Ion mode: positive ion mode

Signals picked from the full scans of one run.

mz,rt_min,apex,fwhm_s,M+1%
533.733,3.99,1.7e4,2,-
663.654,3.99,1.5e4,3,-
656.910,3.99,1.5e4,3,-
662.908,3.99,1.3e4,2,-
876.861,3.99,1.2e4,2,131
529.138,3.99,1.1e4,2,-
534.529,3.99,9.9e3,2,-
528.937,3.99,9.2e3,2,-
656.664,3.99,8.8e3,3,98
534.327,3.99,8.2e3,2,-
530.127,3.99,7.8e3,2,-
529.922,3.99,6.9e3,2,-
530.327,3.99,5.1e3,2,-
657.413,3.99,4.5e3,2,-
658.152,3.99,4.0e3,2,-
648.397,3.99,4.0e3,2,-
542.939,3.99,4.0e3,1,-
671.925,4.00,5.6e4,2,108
673.416,4.00,4.8e4,2,30
541.347,4.00,4.0e4,2,-
889.886,4.00,3.4e4,2,120
542.338,4.00,3.3e4,2,-
673.164,4.00,3.3e4,2,98
672.678,4.00,2.8e4,2,-
541.548,4.00,2.7e4,2,-
541.148,4.00,2.7e4,2,-
542.539,4.00,2.2e4,2,45
891.538,4.00,2.0e4,2,104
673.915,4.00,1.6e4,2,88
667.916,4.00,1.6e4,2,-
537.940,4.00,1.6e4,2,-
541.749,4.00,1.1e4,2,-
542.739,4.00,1.1e4,2,-
537.740,4.00,1.1e4,2,-
538.143,4.00,1.1e4,2,-
667.668,4.00,1.1e4,2,98
663.904,4.00,1.0e4,2,-
538.932,4.00,9.9e3,2,46
539.132,4.00,7.2e3,1,-
538.730,4.00,7.1e3,2,-
538.342,4.00,6.3e3,2,-
668.418,4.00,5.1e3,2,-
531.127,4.00,4.6e3,1,-
675.160,4.00,4.3e3,1,-
684.420,4.00,5.5e4,2,26
684.169,4.00,4.1e4,2,98
549.951,4.00,4.0e4,2,-
550.941,4.00,3.8e4,2,-
683.682,4.00,3.7e4,2,-
551.344,4.00,3.3e4,2,-
542.136,4.00,2.6e4,3,-
550.554,4.00,2.1e4,2,-
684.921,4.00,2.0e4,2,70
551.544,4.00,1.7e4,2,-
674.659,4.00,1.6e4,2,-
546.948,4.00,1.5e4,2,-
543.332,4.00,1.5e4,2,-
546.545,4.00,1.4e4,2,-
543.130,4.00,1.2e4,2,-
547.535,4.00,1.1e4,2,-
547.938,4.00,9.9e3,2,-
688.414,4.00,7.6e3,2,-
547.149,4.00,7.5e3,2,-
670.406,4.00,6.9e3,2,-
541.944,4.00,5.9e3,2,-
893.526,4.00,5.8e3,2,-
669.156,4.00,5.2e3,1,-
544.328,4.00,4.5e3,2,-
882.518,4.00,4.4e3,2,-
551.142,4.01,4.9e4,2,47
550.354,4.01,4.3e4,2,-
904.559,4.01,4.2e4,2,147
560.349,4.01,2.3e4,2,-
906.211,4.01,2.2e4,2,134
685.668,4.01,2.1e4,2,-
678.923,4.01,2.0e4,3,-
546.746,4.01,2.0e4,2,-
551.937,4.01,1.7e4,2,-
547.737,4.01,1.3e4,2,-
678.672,4.01,1.2e4,2,98
689.680,4.01,1.2e4,2,121
556.342,4.01,1.1e4,2,-
572.344,4.01,9.2e3,2,-
560.549,4.01,8.0e3,2,-
563.340,4.01,6.3e3,2,-
690.435,4.01,6.3e3,2,-
552.538,4.01,5.9e3,2,-
686.166,4.01,5.3e3,2,-
907.865,4.01,4.5e3,2,-
559.745,4.02,5.3e4,2,45
559.159,4.02,5.3e4,2,-
558.758,4.02,5.3e4,2,-
919.235,4.02,4.7e4,2,155
560.152,4.02,4.5e4,2,-
695.176,4.02,4.2e4,2,101
694.688,4.02,4.0e4,2,-
560.944,4.02,3.0e4,3,-
559.358,4.02,3.0e4,2,-
920.890,4.02,2.5e4,2,130
555.551,4.02,2.5e4,3,-
696.673,4.02,2.4e4,2,-
695.928,4.02,2.1e4,2,-
689.932,4.02,2.0e4,2,-
555.753,4.02,1.8e4,2,-
696.419,4.02,1.8e4,2,86
555.350,4.02,1.7e4,2,-
556.543,4.02,1.6e4,2,-
556.743,4.02,1.1e4,2,-
572.147,4.02,9.8e3,2,-
555.955,4.02,8.7e3,2,-
702.431,4.02,6.8e3,2,-
573.730,4.02,6.3e3,2,-
681.415,4.02,5.8e3,2,-
548.937,4.02,4.2e3,2,-
705.696,4.03,5.5e4,2,-
568.161,4.03,4.1e4,2,-
935.562,4.03,3.7e4,2,127
564.357,4.03,3.5e4,2,-
569.156,4.03,3.4e4,2,-
706.932,4.03,3.1e4,2,74
564.558,4.03,2.9e4,2,-
700.936,4.03,2.7e4,3,-
707.681,4.03,2.6e4,2,-
565.346,4.03,2.4e4,2,50
565.146,4.03,1.9e4,2,-
565.549,4.03,1.8e4,2,58
700.686,4.03,1.4e4,3,126
564.759,4.03,1.4e4,2,-
937.550,4.03,1.2e4,1,-
580.952,4.03,1.1e4,3,-
562.945,4.03,1.1e4,2,-
557.544,4.03,1.0e4,2,-
701.437,4.03,9.4e3,2,-
561.933,4.03,9.2e3,2,-
563.144,4.03,8.6e3,2,-
554.139,4.03,7.9e3,2,-
943.584,4.03,7.9e3,3,-
557.744,4.03,7.7e3,2,-
922.881,4.03,7.1e3,2,-
570.930,4.03,7.1e3,2,-
710.427,4.03,5.9e3,2,-
711.412,4.03,5.7e3,2,-
554.339,4.03,5.7e3,2,-
576.972,4.03,5.0e4,3,-
577.959,4.03,4.7e4,2,-
573.164,4.03,4.1e4,2,-
578.353,4.03,4.0e4,3,-
950.239,4.03,4.0e4,3,145
573.362,4.03,3.7e4,2,-
572.961,4.03,3.4e4,2,-
717.941,4.03,3.4e4,2,78
718.684,4.03,3.1e4,2,-
711.942,4.03,2.6e4,2,-
573.951,4.03,2.1e4,2,-
574.353,4.03,1.9e4,2,59
598.760,4.03,1.7e4,2,-
711.690,4.03,1.7e4,2,119
573.563,4.03,1.6e4,1,-
578.954,4.03,1.6e4,2,-
578.163,4.03,1.5e4,1,-
589.955,4.03,1.4e4,1,-
579.548,4.03,1.4e4,2,-
589.758,4.03,1.2e4,3,-
721.422,4.03,1.2e4,2,55
951.894,4.03,9.8e3,2,143
708.182,4.03,9.0e3,2,-
712.444,4.03,8.8e3,2,-
710.166,4.03,8.8e3,1,-
574.555,4.03,8.6e3,1,-
272.933,4.03,7.6e3,5,-
579.134,4.03,5.8e3,1,-
586.766,4.04,5.5e4,2,-
964.917,4.04,4.8e4,2,138
582.166,4.04,4.4e4,2,-
578.755,4.04,4.1e4,2,-
728.948,4.04,4.0e4,2,59
582.957,4.04,3.8e4,2,44
581.765,4.04,3.1e4,2,-
722.950,4.04,3.1e4,2,-
585.972,4.04,2.7e4,2,-
574.155,4.04,2.5e4,2,-
582.366,4.04,2.2e4,2,-
582.758,4.04,2.2e4,2,-
586.964,4.04,1.9e4,2,-
575.157,4.04,1.7e4,2,-
598.561,4.04,1.7e4,3,-
722.697,4.04,1.7e4,2,141
571.952,4.04,1.4e4,2,-
598.958,4.04,1.3e4,1,-
571.752,4.04,1.2e4,2,-
970.574,4.04,1.0e4,1,-
721.166,4.04,9.8e3,2,-
724.438,4.04,9.6e3,2,-
719.668,4.04,8.0e3,1,-
957.926,4.04,7.9e3,1,-
732.928,4.04,7.8e3,2,-
719.915,4.04,6.7e3,2,-
723.939,4.04,6.4e3,1,-
979.590,4.04,5.5e4,2,134
590.972,4.04,5.1e4,2,-
